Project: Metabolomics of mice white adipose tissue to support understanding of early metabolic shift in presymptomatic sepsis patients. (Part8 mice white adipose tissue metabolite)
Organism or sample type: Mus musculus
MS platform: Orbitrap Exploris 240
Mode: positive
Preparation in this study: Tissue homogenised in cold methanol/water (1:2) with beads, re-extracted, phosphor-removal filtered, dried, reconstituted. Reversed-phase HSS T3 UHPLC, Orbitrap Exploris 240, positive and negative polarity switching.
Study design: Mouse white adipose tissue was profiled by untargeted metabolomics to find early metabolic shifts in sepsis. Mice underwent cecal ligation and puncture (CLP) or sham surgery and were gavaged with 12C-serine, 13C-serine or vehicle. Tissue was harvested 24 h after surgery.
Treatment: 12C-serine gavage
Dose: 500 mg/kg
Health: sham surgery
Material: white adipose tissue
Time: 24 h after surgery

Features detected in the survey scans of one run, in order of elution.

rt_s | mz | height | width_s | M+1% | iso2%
637 | 572.453 | 1.3e5 | 3 | - | -
637 | 463.343 | 1.2e5 | 14 | - | -
637 | 223.206 | 1.0e5 | 6 | - | -
637 | 548.452 | 8.9e4 | 27 | - | -
637 | 848.516 | 8.7e4 | 5 | - | -
637 | 254.248 | 6.3e4 | 3 | - | -
637 | 148.097 | 5.9e4 | 8 | - | -
637 | 207.159 | 8.2e4 | 9 | - | -
637 | 716.437 | 8.0e4 | 18 | - | -
637 | 85.101 | 7.8e4 | 16 | - | -
637 | 328.321 | 5.6e4 | 4 | - | -
638 | 512.416 | 5.6e5 | 6 | - | -
638 | 771.476 | 9.9e4 | 5 | 100 | -
638 | 142.123 | 9.6e4 | 11 | - | -
638 | 119.086 | 9.1e4 | 19 | - | -
638 | 760.463 | 7.1e4 | 11 | - | -
638 | 213.160 | 7.1e4 | 50 | - | -
638 | 330.009 | 5.6e4 | 6 | - | -
639 | 188.128 | 3.0e5 | 6 | - | -
639 | 341.209 | 2.3e5 | 4 | - | -
639 | 187.133 | 8.8e4 | 31 | - | -
639 | 481.817 | 8.1e4 | 55 | - | -
639 | 199.133 | 6.8e4 | 30 | - | -
639 | 103.050 | 6.5e4 | 7 | - | -
639 | 152.969 | 6.3e4 | 7 | - | -
639 | 173.117 | 2.2e5 | 7 | - | -
639 | 320.279 | 1.6e5 | 4 | - | -
639 | 211.206 | 1.1e5 | 3 | - | -
639 | 361.306 | 1.1e5 | 4 | - | -
639 | 127.075 | 9.5e4 | 43 | - | -
639 | 631.392 | 8.8e4 | 34 | - | -
639 | 84.044 | 8.0e4 | 70 | - | -
639 | 434.852 | 7.4e4 | 9 | - | -
639 | 469.296 | 7.2e4 | 7 | - | -
639 | 295.226 | 7.1e4 | 7 | - | -
640 | 242.248 | 6.6e4 | 6 | - | -
640 | 210.110 | 6.0e4 | 6 | - | -
641 | 97.101 | 8.0e4 | 30 | - | -
641 | 363.311 | 7.5e4 | 4 | - | -
641 | 431.777 | 6.2e4 | 5 | - | -
641 | 207.174 | 5.5e4 | 11 | - | -
641 | 538.539 | 5.3e4 | 8 | - | -
641 | 564.359 | 9.2e4 | 39 | - | -
641 | 135.102 | 8.1e4 | 24 | - | -
641 | 336.311 | 7.8e4 | 4 | - | -
641 | 609.881 | 7.3e4 | 13 | - | -
641 | 684.203 | 5.8e4 | 13 | - | -
641 | 804.489 | 5.8e4 | 5 | - | -
641 | 522.753 | 5.4e4 | 7 | - | -
641 | 113.096 | 5.4e4 | 5 | - | -
642 | 727.450 | 2.3e5 | 6 | 96 | -
642 | 749.463 | 1.8e5 | 5 | 79 | -
642 | 776.573 | 1.0e5 | 5 | - | -
642 | 518.812 | 7.4e4 | 11 | - | -
642 | 672.410 | 6.0e4 | 4 | - | -
642 | 614.484 | 5.8e4 | 7 | - | -
642 | 732.547 | 1.8e5 | 7 | 40 | -
642 | 261.221 | 1.7e5 | 6 | - | -
642 | 587.868 | 9.1e4 | 20 | - | -
642 | 111.080 | 7.9e4 | 26 | - | -
642 | 532.710 | 7.1e4 | 11 | - | -
642 | 300.290 | 6.9e4 | 12 | - | -
642 | 653.406 | 6.4e4 | 5 | - | -
643 | 267.231 | 8.1e4 | 39 | - | -
643 | 187.096 | 6.1e4 | 5 | - | -
644 | 688.521 | 3.0e5 | 5 | - | -
644 | 705.437 | 2.3e5 | 7 | 100 | -
644 | 401.338 | 2.2e5 | 5 | - | -
644 | 457.350 | 1.6e5 | 5 | - | -
644 | 559.288 | 1.6e5 | 4 | - | -
644 | 86.060 | 8.4e4 | 49 | - | -
644 | 225.185 | 8.0e4 | 16 | - | -
644 | 619.527 | 7.9e4 | 28 | - | -
644 | 285.206 | 5.6e4 | 4 | - | -
644 | 230.183 | 6.5e4 | 5 | - | -
644 | 760.463 | 6.1e4 | 5 | - | -
645 | 645.498 | 1.4e5 | 5 | - | -
645 | 139.112 | 7.8e4 | 7 | - | -
645 | 70.073 | 7.6e4 | 6 | - | -
646 | 683.424 | 4.2e5 | 5 | 69 | -
646 | 115.039 | 1.4e5 | 10 | - | -
646 | 369.428 | 1.0e5 | 50 | - | -
646 | 491.309 | 7.9e4 | 12 | - | -
646 | 113.096 | 7.8e4 | 13 | - | -
646 | 184.133 | 7.2e4 | 5 | - | -
646 | 229.143 | 6.0e4 | 7 | - | -
647 | 661.411 | 4.9e5 | 6 | 87 | -
647 | 244.227 | 6.9e4 | 9 | - | -
647 | 315.134 | 6.8e4 | 22 | - | -
647 | 471.796 | 5.8e4 | 11 | - | -
647 | 265.253 | 5.6e4 | 4 | - | -
648 | 483.377 | 1.2e5 | 22 | - | -
648 | 564.359 | 8.9e4 | 4 | - | -
648 | 337.272 | 7.7e4 | 49 | - | -
648 | 193.159 | 6.9e4 | 7 | - | -
648 | 88.022 | 6.4e4 | 7 | - | -
648 | 556.442 | 5.5e5 | 5 | 31 | -
648 | 368.425 | 3.5e5 | 71 | - | -
648 | 631.392 | 8.8e4 | 7 | - | -
648 | 246.862 | 8.8e4 | 68 | - | -
648 | 319.284 | 8.7e4 | 28 | - | -
648 | 760.542 | 8.1e4 | 3 | - | -
648 | 313.310 | 7.0e4 | 15 | - | -
649 | 665.460 | 1.3e5 | 171 | - | -
649 | 535.335 | 8.6e4 | 15 | - | -
649 | 172.170 | 7.7e4 | 7 | - | -
649 | 431.777 | 7.2e4 | 7 | - | -
650 | 513.418 | 2.0e5 | 19 | - | -
650 | 529.382 | 1.5e5 | 5 | - | -
650 | 593.442 | 7.4e4 | 10 | - | -
650 | 469.295 | 6.7e4 | 6 | - | -
650 | 158.962 | 6.6e4 | 5 | - | -
650 | 106.086 | 6.1e4 | 11 | - | -
650 | 576.378 | 4.3e5 | 5 | 23 | -
650 | 336.326 | 3.3e5 | 13 | 24 | -
650 | 507.369 | 1.6e5 | 5 | 54 | -
650 | 225.185 | 7.3e4 | 8 | - | -
650 | 601.375 | 5.9e4 | 4 | - | -
650 | 253.946 | 5.2e4 | 5 | - | -
651 | 468.390 | 5.0e5 | 6 | 30 | -
651 | 691.350 | 1.6e5 | 58 | - | -
651 | 446.802 | 8.1e4 | 59 | - | -
651 | 73.969 | 5.7e4 | 7 | - | -
652 | 678.338 | 4.7e5 | 99 | - | -
652 | 716.515 | 9.9e4 | 9 | - | -
652 | 518.813 | 7.3e4 | 5 | - | -
652 | 424.363 | 3.8e5 | 9 | - | -
652 | 485.356 | 2.0e5 | 5 | 53 | -
652 | 206.988 | 7.4e4 | 23 | - | -
652 | 361.222 | 6.7e4 | 35 | - | -
652 | 133.961 | 6.0e4 | 3 | - | -
653 | 380.337 | 1.5e5 | 20 | - | -
653 | 358.308 | 1.0e5 | 9 | - | -
653 | 513.322 | 9.8e4 | 15 | - | -
653 | 602.429 | 9.6e4 | 7 | - | -
653 | 255.158 | 8.2e4 | 82 | - | -
653 | 99.080 | 7.6e4 | 28 | - | -
653 | 70.073 | 6.2e4 | 10 | - | -
654 | 297.279 | 8.9e4 | 39 | - | -
654 | 257.248 | 6.8e4 | 12 | - | -
654 | 172.170 | 6.2e4 | 9 | - | -
654 | 441.330 | 2.3e5 | 5 | - | -
654 | 463.343 | 2.3e5 | 5 | 50 | -
654 | 528.768 | 8.9e4 | 67 | - | -
654 | 363.310 | 8.0e4 | 6 | - | -
654 | 521.772 | 7.3e4 | 12 | - | -
654 | 253.142 | 6.6e4 | 13 | - | -
655 | 115.039 | 1.3e5 | 18 | - | -
655 | 183.174 | 9.6e4 | 39 | - | -
656 | 699.267 | 2.8e5 | 103 | - | -
656 | 291.232 | 9.4e4 | 5 | - | -
656 | 365.303 | 9.1e4 | 28 | - | -
656 | 734.569 | 5.9e4 | 7 | - | -
656 | 536.390 | 1.3e5 | 9 | - | -
656 | 580.416 | 1.1e5 | 12 | - | -
656 | 419.818 | 9.0e4 | 5 | - | -
656 | 269.211 | 7.9e4 | 14 | - | -
656 | 89.071 | 7.6e4 | 5 | - | -
656 | 336.311 | 6.7e4 | 11 | - | -
657 | 540.447 | 4.9e5 | 5 | 34 | -
657 | 620.404 | 2.7e5 | 5 | 38 | -
657 | 820.600 | 1.5e5 | 5 | - | -
657 | 517.778 | 8.4e4 | 20 | - | -
658 | 399.359 | 4.7e5 | 5 | 31 | -
658 | 558.403 | 1.0e5 | 13 | - | -
658 | 296.899 | 1.0e5 | 111 | - | -
658 | 469.295 | 1.0e5 | 10 | - | -
658 | 631.392 | 9.9e4 | 28 | - | -
658 | 679.341 | 8.7e4 | 61 | - | -
658 | 359.243 | 8.5e4 | 16 | - | -
658 | 491.309 | 7.7e4 | 11 | - | -
658 | 253.180 | 7.7e4 | 16 | - | -
658 | 189.112 | 7.6e4 | 9 | - | -
658 | 177.956 | 6.7e4 | 19 | - | -
658 | 192.008 | 6.6e4 | 6 | - | -
658 | 121.954 | 5.6e4 | 5 | - | -
658 | 514.377 | 1.2e5 | 6 | - | -
658 | 421.340 | 1.0e5 | 3 | - | -
658 | 174.962 | 8.1e4 | 14 | - | -
659 | 776.573 | 2.4e5 | 5 | 44 | -
659 | 87.084 | 2.0e5 | 11 | - | -
659 | 397.303 | 1.2e5 | 3 | - | -
659 | 701.409 | 1.0e5 | 192 | - | -
659 | 86.060 | 8.0e4 | 5 | - | -
659 | 233.175 | 6.3e4 | 5 | - | -
659 | 256.300 | 5.2e4 | 4 | - | -
660 | 468.289 | 1.2e5 | 5 | - | -
660 | 632.277 | 7.3e4 | 25 | - | -
660 | 89.964 | 6.5e4 | 5 | - | -
660 | 732.547 | 3.9e5 | 5 | 38 | -
660 | 111.080 | 8.3e4 | 11 | - | -
660 | 268.227 | 6.3e4 | 10 | - | -
660 | 150.112 | 5.7e4 | 7 | - | -
661 | 461.363 | 1.0e5 | 20 | - | -
661 | 135.117 | 7.9e4 | 44 | - | -
661 | 199.133 | 7.5e4 | 12 | - | -
661 | 143.070 | 6.2e4 | 14 | - | -
662 | 688.521 | 5.4e5 | 5 | 36 | -
662 | 540.411 | 2.0e5 | 6 | 33 | -
662 | 237.221 | 1.6e5 | 7 | - | -
662 | 492.364 | 8.8e4 | 18 | - | -
662 | 467.301 | 6.6e4 | 7 | - | -
662 | 804.489 | 6.1e4 | 12 | - | -
662 | 255.232 | 4.3e5 | 5 | 16 | -
662 | 664.428 | 1.6e5 | 4 | - | -
662 | 242.248 | 8.8e4 | 3 | - | -
662 | 85.101 | 8.8e4 | 12 | - | -
662 | 248.258 | 7.9e4 | 3 | - | -
662 | 245.051 | 7.5e4 | 5 | - | -
662 | 67.054 | 7.3e4 | 5 | - | -
662 | 415.211 | 7.1e4 | 18 | - | -
662 | 422.311 | 6.5e4 | 7 | - | -
663 | 584.473 | 2.5e5 | 5 | 36 | -
663 | 694.496 | 1.5e5 | 51 | - | -
663 | 513.322 | 1.1e5 | 5 | - | -
663 | 144.066 | 8.1e4 | 21 | - | -
663 | 331.889 | 6.4e4 | 8 | - | -
664 | 485.306 | 4.0e5 | 5 | - | -
664 | 952.578 | 2.5e5 | 6 | 61 | -
664 | 143.107 | 8.3e4 | 7 | - | -
664 | 197.117 | 7.0e4 | 27 | - | -
664 | 129.048 | 6.3e4 | 9 | - | -
664 | 496.385 | 1.7e5 | 7 | - | -
664 | 716.516 | 1.3e5 | 4 | - | -
664 | 470.351 | 9.3e4 | 7 | - | -
664 | 97.101 | 6.7e4 | 18 | - | -
664 | 119.086 | 6.5e4 | 6 | - | -
664 | 423.275 | 6.0e4 | 6 | - | -
664 | 207.159 | 5.8e4 | 9 | - | -
665 | 87.077 | 2.1e5 | 14 | - | -
665 | 246.178 | 8.0e4 | 36 | - | -
665 | 184.133 | 6.9e4 | 5 | - | -
665 | 125.032 | 6.5e4 | 10 | - | -
665 | 380.301 | 5.6e4 | 8 | - | -
665 | 908.552 | 3.0e5 | 6 | 64 | -
665 | 429.240 | 1.5e5 | 14 | - | -
665 | 463.293 | 1.4e5 | 5 | 76 | -
665 | 167.034 | 8.7e4 | 9 | - | -
665 | 154.123 | 6.1e4 | 7 | - | -
665 | 672.411 | 5.3e4 | 5 | - | -
666 | 708.456 | 1.5e5 | 5 | - | -
666 | 684.297 | 1.2e5 | 99 | - | -
666 | 286.274 | 9.6e4 | 8 | - | -
666 | 628.499 | 9.0e4 | 5 | - | -
666 | 243.195 | 8.1e4 | 72 | - | -
666 | 653.407 | 7.2e4 | 3 | - | -
666 | 300.290 | 7.0e4 | 5 | - | -
666 | 253.143 | 6.9e4 | 5 | - | -
666 | 256.300 | 5.2e4 | 4 | - | -
667 | 71.086 | 2.7e5 | 17 | - | -
667 | 495.224 | 8.0e4 | 18 | - | -
667 | 517.778 | 7.7e4 | 6 | - | -
667 | 624.236 | 7.0e4 | 17 | - | -
667 | 358.368 | 2.3e5 | 5 | - | -
667 | 672.490 | 1.8e5 | 5 | - | -
667 | 312.363 | 1.7e5 | 11 | - | -
667 | 244.191 | 7.5e4 | 32 | - | -
667 | 139.075 | 7.4e4 | 41 | - | -
667 | 135.102 | 6.7e4 | 5 | - | -
667 | 75.811 | 6.7e4 | 76 | - | -
667 | 183.174 | 6.6e4 | 28 | - | -
667 | 532.710 | 6.5e4 | 5 | - | -
667 | 185.154 | 6.5e4 | 13 | - | -
667 | 684.203 | 6.4e4 | 5 | - | -
667 | 326.147 | 6.1e4 | 7 | - | -
668 | 864.526 | 4.6e5 | 6 | 54 | -
668 | 452.358 | 1.2e5 | 10 | - | -
668 | 352.321 | 1.1e5 | 5 | - | -
668 | 595.372 | 8.3e4 | 5 | - | -
668 | 213.185 | 8.1e4 | 18 | - | -
668 | 237.185 | 7.9e4 | 45 | - | -
668 | 136.990 | 7.8e4 | 70 | - | -
668 | 315.134 | 7.1e4 | 32 | - | -
668 | 337.932 | 6.5e4 | 16 | - | -
669 | 422.327 | 1.2e5 | 11 | - | -
669 | 434.852 | 6.1e4 | 12 | - | -
669 | 628.463 | 2.0e5 | 6 | - | -
669 | 113.132 | 8.1e4 | 11 | - | -
669 | 535.335 | 7.8e4 | 20 | - | -
669 | 752.483 | 7.8e4 | 4 | - | -
669 | 514.377 | 7.6e4 | 10 | - | -
669 | 215.127 | 6.9e4 | 3 | - | -
670 | 115.039 | 1.4e5 | 11 | - | -
670 | 98.079 | 8.9e4 | 80 | - | -
670 | 573.860 | 8.3e4 | 9 | - | -
670 | 565.855 | 8.3e4 | 10 | - | -
670 | 491.309 | 8.3e4 | 20 | - | -
670 | 106.086 | 7.3e4 | 18 | - | -
670 | 244.227 | 7.0e4 | 18 | - | -
670 | 359.243 | 6.9e4 | 12 | - | -
670 | 230.183 | 6.4e4 | 5 | - | -
671 | 820.499 | 4.6e5 | 6 | 60 | 17
671 | 521.829 | 8.4e4 | 21 | - | -
671 | 153.127 | 7.2e4 | 5 | - | -
671 | 270.279 | 6.6e4 | 5 | - | -
671 | 93.070 | 6.2e4 | 6 | - | -
671 | 292.285 | 3.6e5 | 5 | - | -
671 | 659.287 | 2.7e5 | 6 | - | -
671 | 513.321 | 1.3e5 | 20 | - | -
671 | 512.315 | 1.2e5 | 5 | - | -
671 | 306.300 | 8.2e4 | 5 | - | -
671 | 129.048 | 6.1e4 | 3 | - | -
672 | 584.437 | 2.1e5 | 6 | - | -
672 | 297.241 | 1.8e5 | 5 | - | -
672 | 407.337 | 1.5e5 | 3 | - | -
672 | 469.329 | 6.3e4 | 4 | - | -
673 | 637.305 | 2.5e5 | 6 | 46 | -
673 | 675.261 | 1.2e5 | 4 | - | -
673 | 253.180 | 7.4e4 | 12 | - | -
673 | 804.489 | 6.5e4 | 18 | - | -
673 | 263.237 | 6.2e4 | 5 | - | -
673 | 776.473 | 4.3e5 | 6 | 50 | -
673 | 111.080 | 8.5e4 | 55 | - | -
673 | 579.361 | 7.7e4 | 5 | - | -
673 | 103.075 | 7.3e4 | 46 | - | -
673 | 431.777 | 6.4e4 | 7 | - | -
673 | 127.075 | 6.4e4 | 5 | - | -
673 | 511.327 | 5.9e4 | 4 | - | -
674 | 470.351 | 9.9e4 | 11 | - | -
674 | 369.384 | 7.8e4 | 7 | - | -
674 | 719.703 | 7.5e4 | 18 | - | -
674 | 215.126 | 7.5e4 | 8 | - | -
674 | 533.340 | 5.7e4 | 7 | - | -
675 | 540.411 | 2.0e5 | 7 | - | -
675 | 389.306 | 1.0e5 | 4 | - | -
675 | 144.066 | 8.9e4 | 27 | - | -
675 | 543.842 | 8.8e4 | 28 | - | -
675 | 615.487 | 6.9e4 | 5 | - | -
675 | 189.112 | 6.6e4 | 12 | - | -
675 | 148.973 | 6.0e4 | 5 | - | -
676 | 732.447 | 4.0e5 | 6 | 48 | -
676 | 233.175 | 7.0e4 | 24 | - | -
677 | 556.342 | 1.3e5 | 7 | - | -
677 | 309.240 | 1.2e5 | 7 | - | -
677 | 571.461 | 8.7e4 | 5 | - | -
677 | 617.385 | 7.3e4 | 7 | - | -
677 | 152.969 | 7.0e4 | 11 | - | -
677 | 125.032 | 6.6e4 | 15 | - | -
677 | 269.247 | 3.7e5 | 7 | 21 | -
677 | 113.096 | 7.8e4 | 19 | - | -
677 | 433.332 | 7.7e4 | 5 | - | -
677 | 315.253 | 7.1e4 | 16 | - | -
678 | 688.421 | 3.1e5 | 5 | 59 | -
678 | 557.348 | 9.5e4 | 17 | - | -
678 | 177.956 | 6.6e4 | 9 | - | -
679 | 280.263 | 2.2e5 | 5 | - | -
679 | 448.336 | 1.1e5 | 9 | - | -
679 | 587.868 | 7.2e4 | 11 | - | -
679 | 306.300 | 7.2e4 | 11 | - | -
679 | 225.185 | 6.2e4 | 9 | - | -
679 | 644.395 | 2.5e5 | 7 | 53 | -
679 | 601.373 | 1.2e5 | 10 | - | -
679 | 199.126 | 8.0e4 | 49 | - | -
679 | 207.159 | 7.7e4 | 6 | - | -
680 | 426.324 | 1.4e5 | 7 | 52 | -
680 | 478.368 | 7.0e4 | 9 | - | -
680 | 326.147 | 6.0e4 | 11 | - | -
681 | 600.368 | 1.9e5 | 6 | - | -
681 | 349.237 | 1.7e5 | 5 | - | -
681 | 190.988 | 8.3e4 | 114 | - | -
681 | 834.615 | 7.3e4 | 5 | - | -
681 | 114.055 | 6.9e4 | 4 | - | -
681 | 103.050 | 6.7e4 | 17 | - | -
681 | 452.358 | 1.1e5 | 5 | - | -
681 | 213.160 | 8.7e4 | 26 | - | -
681 | 267.268 | 7.2e4 | 8 | - | -
681 | 189.112 | 7.1e4 | 5 | - | -
681 | 483.409 | 6.5e4 | 9 | - | -
681 | 287.269 | 5.3e4 | 7 | - | -
682 | 790.588 | 1.7e5 | 7 | 43 | -
682 | 257.190 | 7.3e4 | 5 | - | -
682 | 154.123 | 7.1e4 | 13 | - | -
682 | 230.890 | 5.7e4 | 9 | - | -
683 | 289.274 | 2.1e5 | 19 | - | -
683 | 404.311 | 1.1e5 | 8 | - | -
683 | 434.852 | 8.6e4 | 13 | - | -
683 | 249.206 | 8.5e4 | 4 | - | -
683 | 84.044 | 8.4e4 | 37 | - | -
683 | 469.329 | 8.0e4 | 37 | - | -
683 | 143.070 | 7.1e4 | 13 | - | -
683 | 97.101 | 6.6e4 | 5 | - | -
683 | 595.372 | 9.7e4 | 15 | - | -
684 | 700.263 | 1.1e5 | 116 | - | -
684 | 187.133 | 7.7e4 | 12 | - | -
684 | 206.988 | 6.5e4 | 6 | - | -
684 | 402.358 | 6.4e4 | 9 | - | -
684 | 608.385 | 5.3e4 | 3 | - | -
685 | 174.962 | 8.2e4 | 39 | - | -
685 | 354.270 | 7.5e4 | 41 | - | -
685 | 415.211 | 7.1e4 | 9 | - | -
685 | 744.453 | 5.6e4 | 7 | - | -
685 | 479.371 | 9.7e4 | 18 | - | -
685 | 207.174 | 7.1e4 | 13 | - | -
685 | 150.112 | 6.8e4 | 7 | - | -
686 | 746.562 | 2.6e5 | 8 | 50 | -
686 | 535.335 | 1.1e5 | 19 | - | -
686 | 361.222 | 6.7e4 | 7 | - | -
686 | 143.107 | 6.4e4 | 9 | - | -
687 | 115.039 | 1.3e5 | 17 | - | -
687 | 119.085 | 7.1e4 | 13 | - | -
